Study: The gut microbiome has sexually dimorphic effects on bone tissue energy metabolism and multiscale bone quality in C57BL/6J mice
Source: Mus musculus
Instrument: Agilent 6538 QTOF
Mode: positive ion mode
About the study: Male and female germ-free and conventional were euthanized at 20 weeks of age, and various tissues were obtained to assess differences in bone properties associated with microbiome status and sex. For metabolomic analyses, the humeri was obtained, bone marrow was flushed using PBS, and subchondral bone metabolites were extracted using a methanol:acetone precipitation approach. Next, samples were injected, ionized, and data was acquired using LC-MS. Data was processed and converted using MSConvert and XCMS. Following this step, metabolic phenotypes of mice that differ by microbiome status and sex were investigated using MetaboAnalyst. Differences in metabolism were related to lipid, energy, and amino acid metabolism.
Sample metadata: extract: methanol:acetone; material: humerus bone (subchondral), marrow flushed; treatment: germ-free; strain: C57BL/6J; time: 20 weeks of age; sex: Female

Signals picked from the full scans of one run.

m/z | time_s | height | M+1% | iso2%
102.127 | 11 | 2.5e5 | 8 | -
103.952 | 11 | 7.8e4 | - | -
136.110 | 11 | 3.7e4 | - | -
105.951 | 11 | 3.6e4 | - | -
100.109 | 11 | 2.5e4 | - | -
122.095 | 14 | 1.4e5 | - | -
158.959 | 15 | 1.7e4 | - | -
150.123 | 15 | 1.6e4 | - | -
226.948 | 18 | 2.0e4 | - | -
124.086 | 20 | 4.6e4 | - | -
135.001 | 25 | 1.1e4 | - | -
123.088 | 27 | 8.3e4 | - | -
576.326 | 50 | 1.0e4 | - | -
710.384 | 50 | 1.0e4 | - | -
682.358 | 52 | 2.1e4 | 45 | -
343.216 | 53 | 1.0e4 | - | -
478.313 | 56 | 2.1e5 | 36 | -
460.262 | 59 | 1.1e6 | 27 | -
625.385 | 60 | 3.0e6 | 33 | 7
648.459 | 60 | 2.8e6 | 35 | 8
560.407 | 60 | 2.3e6 | 31 | 6
581.354 | 60 | 2.2e6 | 32 | -
537.333 | 60 | 1.5e6 | 29 | 5
576.401 | 60 | 1.1e6 | 32 | 7
516.380 | 60 | 1.1e6 | 32 | -
605.438 | 60 | 1.0e6 | 21 | -
493.306 | 60 | 9.7e5 | 27 | -
415.208 | 60 | 7.3e5 | 27 | -
851.391 | 60 | 5.6e5 | 52 | 15
532.379 | 60 | 5.4e5 | 31 | -
472.353 | 60 | 5.0e5 | 31 | -
449.279 | 60 | 3.1e5 | 25 | -
400.334 | 60 | 2.3e5 | - | -
119.082 | 60 | 2.0e5 | - | -
488.352 | 60 | 1.5e5 | - | -
639.395 | 60 | 1.5e5 | - | -
426.351 | 60 | 1.5e5 | - | -
662.473 | 60 | 1.4e5 | - | -
230.245 | 60 | 1.3e5 | - | -
405.255 | 60 | 1.1e5 | - | -
428.328 | 60 | 1.0e5 | - | -
103.952 | 60 | 9.0e4 | - | -
641.358 | 60 | 8.1e4 | - | -
823.364 | 60 | 6.6e4 | - | -
669.410 | 61 | 2.2e6 | 36 | 8
620.428 | 61 | 1.5e6 | 34 | 8
437.183 | 61 | 1.2e6 | 25 | 4
245.133 | 61 | 5.6e5 | 12 | -
289.155 | 61 | 3.7e5 | - | -
676.493 | 61 | 1.5e5 | - | -
683.421 | 61 | 1.5e5 | - | -
678.466 | 61 | 1.2e5 | - | -
632.467 | 61 | 1.1e5 | - | -
123.088 | 61 | 9.8e4 | - | -
706.497 | 61 | 9.1e4 | - | -
727.449 | 61 | 8.7e4 | - | -
634.445 | 61 | 8.3e4 | - | -
588.436 | 61 | 7.1e4 | - | -
664.453 | 63 | 1.8e6 | 36 | 8
713.437 | 63 | 9.1e5 | 39 | 9
757.458 | 63 | 4.0e5 | 42 | -
124.082 | 63 | 3.7e5 | - | -
488.290 | 63 | 1.9e5 | 35 | -
720.515 | 63 | 1.7e5 | - | -
136.110 | 63 | 1.2e5 | - | -
685.386 | 63 | 8.3e4 | - | -
122.095 | 64 | 4.1e5 | - | -
722.495 | 64 | 8.6e4 | - | -
708.476 | 65 | 9.6e5 | 40 | 10
102.127 | 65 | 3.6e5 | - | -
312.230 | 65 | 1.7e5 | - | -
750.525 | 65 | 8.6e4 | 46 | -
764.539 | 65 | 8.0e4 | - | -
736.510 | 67 | 1.3e6 | 40 | 10
729.410 | 67 | 7.8e4 | - | -
628.336 | 68 | 1.1e5 | 38 | -
518.389 | 68 | 2.5e4 | - | -
172.130 | 70 | 1.9e4 | - | -
794.551 | 71 | 7.4e4 | 43 | -
766.521 | 71 | 3.8e4 | - | -
574.424 | 71 | 3.5e4 | - | -
752.509 | 72 | 3.5e5 | 41 | 11
780.536 | 74 | 8.7e5 | 43 | 11
773.431 | 74 | 3.1e4 | - | -
232.149 | 74 | 2.0e4 | - | -
604.429 | 76 | 1.7e6 | 35 | 8
619.450 | 76 | 2.2e4 | - | -
156.135 | 78 | 2.0e5 | 9 | -
175.150 | 78 | 1.4e5 | - | -
192.155 | 79 | 3.1e6 | 9 | 1
174.143 | 79 | 1.5e6 | - | -
662.473 | 79 | 1.2e5 | 39 | -
838.573 | 79 | 6.4e4 | 49 | -
262.196 | 79 | 5.7e4 | - | -
444.272 | 79 | 2.7e4 | - | -
267.056 | 79 | 2.3e4 | - | -
114.088 | 79 | 2.2e4 | - | -
634.445 | 79 | 2.0e4 | - | -
639.395 | 79 | 1.8e4 | - | -
648.459 | 80 | 2.6e6 | 35 | 8
116.102 | 80 | 1.3e5 | - | -
356.256 | 80 | 8.3e4 | 19 | -
393.219 | 80 | 2.7e4 | - | -
400.250 | 80 | 2.5e4 | - | -
342.205 | 80 | 2.3e4 | - | -
824.562 | 82 | 5.9e5 | 44 | 13
134.113 | 82 | 7.0e4 | - | -
706.497 | 83 | 1.1e5 | 42 | -
321.123 | 83 | 7.9e4 | - | -
337.123 | 83 | 3.4e4 | - | -
342.244 | 83 | 2.0e4 | - | -
692.488 | 85 | 1.9e6 | 40 | 9
685.386 | 85 | 5.1e4 | - | -
683.421 | 85 | 3.1e4 | - | -
678.466 | 85 | 2.9e4 | - | -
720.515 | 85 | 2.8e4 | - | -
669.410 | 86 | 6.1e5 | 37 | 8
664.453 | 86 | 4.9e5 | 37 | -
275.107 | 86 | 3.1e4 | - | -
192.020 | 86 | 2.9e4 | - | -
803.487 | 86 | 1.8e4 | - | -
319.132 | 87 | 4.6e4 | - | -
333.182 | 87 | 3.0e4 | - | -
488.298 | 87 | 2.3e4 | - | -
204.118 | 89 | 3.8e4 | - | -
882.602 | 89 | 2.3e4 | - | -
418.076 | 89 | 1.5e4 | - | -
124.082 | 90 | 1.1e5 | - | -
289.036 | 90 | 4.9e4 | - | -
764.539 | 90 | 1.5e4 | - | -
325.030 | 90 | 1.5e4 | - | -
868.586 | 91 | 1.4e5 | 49 | 15
727.449 | 91 | 5.5e4 | 39 | -
729.410 | 91 | 4.9e4 | 40 | -
363.155 | 91 | 3.6e4 | - | -
722.495 | 91 | 3.4e4 | 45 | -
257.097 | 91 | 2.4e4 | - | -
739.523 | 91 | 2.1e4 | - | -
195.117 | 91 | 1.8e4 | - | -
386.230 | 91 | 1.6e4 | - | -
440.060 | 91 | 1.5e4 | - | -
713.437 | 93 | 7.9e5 | 39 | 9
708.476 | 93 | 4.5e5 | 41 | 10
174.010 | 93 | 5.4e4 | - | -
319.163 | 93 | 2.1e4 | - | -
243.117 | 93 | 1.3e4 | - | -
628.336 | 94 | 6.9e4 | 38 | -
160.127 | 94 | 1.4e4 | - | -
840.558 | 95 | 6.6e4 | 45 | -
391.188 | 98 | 1.0e4 | - | -
108.077 | 98 | 1.0e4 | - | -
766.521 | 99 | 3.1e4 | 39 | -
465.222 | 99 | 1.3e4 | - | -
783.542 | 99 | 1.1e4 | - | -
752.509 | 101 | 3.3e5 | 43 | 11
771.478 | 101 | 6.4e4 | 41 | -
773.431 | 101 | 3.3e4 | 51 | -
173.076 | 101 | 2.5e4 | - | -
757.458 | 102 | 8.2e5 | 40 | 10
279.078 | 106 | 1.0e4 | - | -
435.215 | 108 | 1.2e4 | - | -
217.097 | 109 | 8.3e5 | 9 | -
884.584 | 109 | 2.5e4 | 50 | -
810.551 | 109 | 1.5e4 | 53 | -
509.252 | 109 | 1.2e4 | - | -
838.583 | 110 | 1.7e4 | 59 | -
796.533 | 112 | 1.5e5 | 43 | 13
815.500 | 112 | 5.7e4 | 45 | 18
817.457 | 112 | 1.4e4 | - | -
801.487 | 113 | 7.0e5 | 43 | 11
239.142 | 116 | 6.6e4 | - | -
175.016 | 116 | 2.8e4 | - | -
912.610 | 116 | 2.8e4 | 53 | -
203.011 | 116 | 2.7e4 | - | -
327.052 | 116 | 1.7e4 | - | -
197.001 | 117 | 2.5e5 | 7 | -
123.054 | 117 | 1.6e5 | 8 | -
284.203 | 117 | 6.8e4 | 14 | -
243.079 | 117 | 1.6e4 | - | -
371.011 | 117 | 1.3e4 | - | -
150.993 | 117 | 1.1e4 | - | -
407.182 | 119 | 3.8e4 | - | -
429.163 | 119 | 1.8e4 | - | -
337.123 | 119 | 1.6e4 | - | -
479.241 | 119 | 1.1e4 | - | -
137.102 | 120 | 1.6e4 | - | -
301.122 | 120 | 1.2e4 | - | -
392.999 | 120 | 1.1e4 | - | -
859.529 | 121 | 5.8e4 | 48 | 19
553.275 | 121 | 1.3e4 | - | -
264.075 | 123 | 1.2e4 | - | -
845.516 | 124 | 5.7e5 | 46 | 13
434.250 | 124 | 7.1e4 | 43 | -
136.009 | 124 | 1.8e4 | - | -
261.128 | 125 | 2.5e6 | 11 | 2
153.039 | 125 | 1.0e5 | - | -
218.982 | 125 | 6.7e4 | - | -
110.031 | 125 | 4.4e4 | - | -
136.013 | 125 | 1.6e4 | - | -
283.172 | 128 | 1.3e4 | - | -
328.230 | 129 | 3.4e4 | 20 | -
286.971 | 129 | 1.1e4 | - | -
371.943 | 129 | 1.1e4 | - | -
473.193 | 131 | 2.4e4 | - | -
463.267 | 131 | 2.0e4 | - | -
903.555 | 132 | 4.2e4 | 53 | -
284.179 | 132 | 2.6e4 | - | -
214.136 | 134 | 8.2e5 | 10 | 1
889.538 | 134 | 3.2e5 | 47 | 14
203.046 | 134 | 3.4e4 | - | -
451.205 | 134 | 2.4e4 | - | -
456.264 | 135 | 1.7e5 | 50 | -
305.294 | 135 | 1.1e4 | - | -
306.158 | 136 | 1.7e5 | - | -
137.041 | 136 | 1.8e4 | - | -
104.990 | 136 | 1.7e4 | - | -
233.056 | 136 | 1.4e4 | - | -
305.148 | 138 | 1.4e6 | - | -
307.156 | 138 | 2.9e4 | - | -
345.145 | 138 | 1.7e4 | - | -
507.794 | 138 | 1.0e4 | - | -
135.001 | 139 | 4.7e4 | - | -
517.218 | 139 | 2.3e4 | - | -
977.590 | 140 | 3.5e4 | 57 | 21
372.252 | 143 | 4.1e4 | 18 | -
485.282 | 143 | 3.8e4 | 47 | -
495.231 | 143 | 2.1e4 | - | -
947.577 | 143 | 1.9e4 | 56 | -
200.970 | 143 | 1.1e4 | - | -
476.292 | 144 | 1.3e4 | - | -
475.799 | 144 | 1.1e4 | - | -
478.275 | 146 | 2.1e5 | 46 | -
933.562 | 146 | 1.2e5 | 51 | 17
478.313 | 146 | 1.0e5 | 30 | -
120.097 | 146 | 6.8e4 | - | -
107.965 | 146 | 5.8e4 | - | -
160.127 | 146 | 1.2e4 | - | -
102.088 | 147 | 8.7e4 | - | -
243.936 | 147 | 3.5e4 | - | -
486.264 | 147 | 1.4e4 | 53 | -
949.537 | 147 | 1.1e4 | - | -
454.276 | 149 | 1.2e4 | - | -
349.176 | 150 | 1.2e6 | 14 | 3
365.153 | 151 | 7.4e4 | - | -
327.197 | 151 | 1.7e4 | - | -
123.088 | 153 | 6.0e5 | - | -
270.975 | 153 | 1.9e4 | - | -
529.310 | 153 | 1.8e4 | 60 | -
226.948 | 154 | 4.6e4 | - | -
158.959 | 154 | 1.7e4 | - | -
539.262 | 154 | 1.3e4 | - | -
212.140 | 154 | 1.2e4 | - | -
522.300 | 155 | 6.8e4 | 57 | -
507.300 | 155 | 3.3e4 | - | -
416.278 | 155 | 1.8e4 | - | -
234.976 | 155 | 1.7e4 | - | -
324.234 | 157 | 2.9e4 | - | -
340.349 | 157 | 1.5e4 | - | -
507.794 | 157 | 1.5e4 | - | -
284.290 | 157 | 1.2e4 | - | -
500.290 | 158 | 1.5e5 | 57 | -
388.249 | 158 | 3.0e4 | - | -
497.812 | 158 | 2.0e4 | 96 | -
993.564 | 158 | 1.7e4 | 54 | -
371.219 | 158 | 1.4e4 | - | -
372.238 | 158 | 1.3e4 | - | -
104.104 | 159 | 1.6e6 | 5 | -
202.987 | 159 | 9.1e4 | - | -
508.280 | 159 | 4.2e4 | - | -
508.774 | 159 | 2.6e4 | 48 | -
258.275 | 159 | 1.8e4 | - | -
316.980 | 159 | 1.7e4 | - | -
361.005 | 159 | 1.1e4 | - | -
409.178 | 161 | 2.6e5 | 18 | 10
181.007 | 161 | 2.2e5 | 7 | -
214.248 | 161 | 1.6e4 | - | -
407.014 | 161 | 1.5e4 | - | -
449.021 | 161 | 1.5e4 | - | -
358.222 | 161 | 1.1e4 | - | -
393.206 | 162 | 1.1e6 | 18 | 3
339.022 | 162 | 1.4e4 | - | -
539.052 | 162 | 1.3e4 | - | -
313.048 | 164 | 1.4e5 | 13 | -
556.044 | 164 | 1.1e4 | - | -
196.982 | 166 | 2.9e4 | - | -
398.020 | 166 | 1.6e4 | - | -
329.018 | 168 | 3.2e4 | - | -
196.977 | 168 | 2.9e4 | - | -
110.031 | 169 | 8.9e4 | - | -
119.032 | 169 | 7.7e4 | - | -
644.117 | 169 | 1.5e4 | - | -
120.017 | 169 | 1.4e4 | - | -
140.103 | 169 | 1.4e4 | - | -
537.293 | 169 | 1.2e4 | - | -
688.084 | 169 | 1.1e4 | - | -
137.041 | 170 | 1.9e6 | 6 | 1
453.201 | 170 | 5.7e5 | 20 | 10
159.025 | 170 | 5.7e5 | 7 | -
291.062 | 170 | 4.4e5 | 13 | 2
559.140 | 170 | 1.4e5 | 24 | -
432.274 | 170 | 9.3e4 | 18 | -
307.041 | 170 | 9.0e4 | 12 | -
427.105 | 170 | 7.1e4 | 18 | -
230.245 | 170 | 6.2e4 | 17 | -
537.164 | 170 | 3.5e4 | 29 | -
174.998 | 170 | 2.5e4 | - | -
269.083 | 170 | 2.4e4 | - | -
449.087 | 170 | 2.4e4 | - | -
415.250 | 170 | 2.4e4 | - | -
428.364 | 170 | 1.2e4 | - | -
538.277 | 170 | 1.2e4 | - | -
619.078 | 170 | 1.0e4 | - | -
1037.586 | 170 | 1.0e4 | - | -
603.105 | 172 | 4.1e4 | 23 | -
530.287 | 172 | 4.1e4 | 54 | -
581.128 | 172 | 3.9e4 | 27 | -
449.080 | 172 | 2.5e4 | - | -
400.334 | 172 | 2.4e4 | - | -
426.351 | 172 | 1.7e4 | - | -
519.823 | 172 | 1.4e4 | 79 | -
1021.617 | 172 | 1.1e4 | - | -
124.082 | 173 | 6.2e5 | - | -
138.097 | 173 | 8.6e4 | - | -
471.062 | 173 | 2.0e4 | - | -
460.307 | 173 | 1.8e4 | - | -
319.132 | 174 | 3.6e4 | - | -
437.227 | 176 | 1.1e6 | 20 | 4
124.086 | 176 | 6.1e5 | 9 | -
205.063 | 176 | 3.6e5 | 7 | -
291.133 | 176 | 1.1e5 | 12 | -
453.164 | 176 | 1.4e4 | - | -
344.164 | 176 | 1.2e4 | - | -
358.176 | 176 | 1.1e4 | - | -
218.962 | 177 | 1.5e4 | - | -
539.052 | 178 | 1.1e4 | - | -
124.132 | 180 | 3.0e4 | - | -
315.156 | 180 | 1.2e4 | - | -
152.115 | 180 | 1.2e4 | - | -
244.072 | 181 | 3.8e4 | - | -
508.272 | 181 | 1.4e4 | - | -
551.322 | 181 | 1.1e4 | - | -
324.234 | 183 | 1.5e4 | - | -
320.090 | 183 | 1.3e4 | - | -
363.155 | 184 | 7.4e4 | 16 | -
476.299 | 184 | 3.8e4 | - | -
336.064 | 184 | 1.0e4 | - | -
552.302 | 185 | 3.5e4 | 56 | -
560.292 | 185 | 1.1e4 | - | -
379.127 | 187 | 1.5e4 | - | -
481.253 | 188 | 8.6e5 | 21 | 4
504.328 | 188 | 1.4e4 | - | -
520.315 | 188 | 1.1e4 | - | -
221.035 | 188 | 1.0e4 | - | -
497.230 | 189 | 5.1e5 | 22 | 11
549.241 | 191 | 1.5e4 | - | -
449.021 | 192 | 2.1e4 | - | -
135.001 | 196 | 1.5e4 | - | -
295.033 | 198 | 2.0e4 | - | -
227.048 | 199 | 1.1e5 | - | -
407.182 | 199 | 8.9e4 | 18 | -
574.315 | 199 | 2.2e4 | 62 | -
582.302 | 199 | 1.0e4 | - | -
105.951 | 200 | 9.1e4 | - | -
423.154 | 200 | 2.8e4 | 21 | -
520.323 | 202 | 1.7e4 | - | -
243.019 | 202 | 1.3e4 | - | -
596.325 | 202 | 1.0e4 | 52 | -
541.251 | 203 | 4.1e5 | 25 | 12
593.263 | 203 | 2.0e4 | 30 | -
363.016 | 203 | 1.8e4 | - | -
542.327 | 203 | 1.7e4 | 40 | -
548.353 | 203 | 1.2e4 | - | -
525.277 | 204 | 6.0e5 | 25 | 5
103.952 | 204 | 1.9e5 | - | -
226.948 | 204 | 3.8e4 | - | -
242.922 | 204 | 1.5e4 | - | -
158.959 | 206 | 1.2e4 | - | -
451.205 | 207 | 5.1e4 | 23 | -
544.313 | 207 | 3.9e4 | 62 | -
172.130 | 207 | 2.7e4 | - | -
566.325 | 207 | 2.3e4 | 60 | -
108.077 | 208 | 3.4e4 | - | -
150.123 | 208 | 3.1e4 | 17 | -
216.918 | 208 | 2.4e4 | - | -
134.093 | 208 | 1.9e4 | - | -
162.123 | 208 | 1.6e4 | - | -
148.110 | 208 | 1.5e4 | - | -
132.099 | 210 | 1.4e4 | - | -
206.890 | 210 | 1.1e4 | - | -
214.136 | 211 | 1.4e6 | 10 | 1
192.155 | 213 | 1.4e6 | 10 | 1
174.143 | 213 | 7.3e5 | - | -
284.179 | 213 | 1.0e5 | 16 | -
156.135 | 213 | 1.0e5 | - | -
175.150 | 213 | 6.7e4 | - | -
116.102 | 213 | 6.7e4 | - | -
134.113 | 213 | 3.9e4 | - | -
467.182 | 213 | 1.8e4 | - | -
300.211 | 213 | 1.4e4 | - | -
120.097 | 214 | 1.3e5 | 8 | -
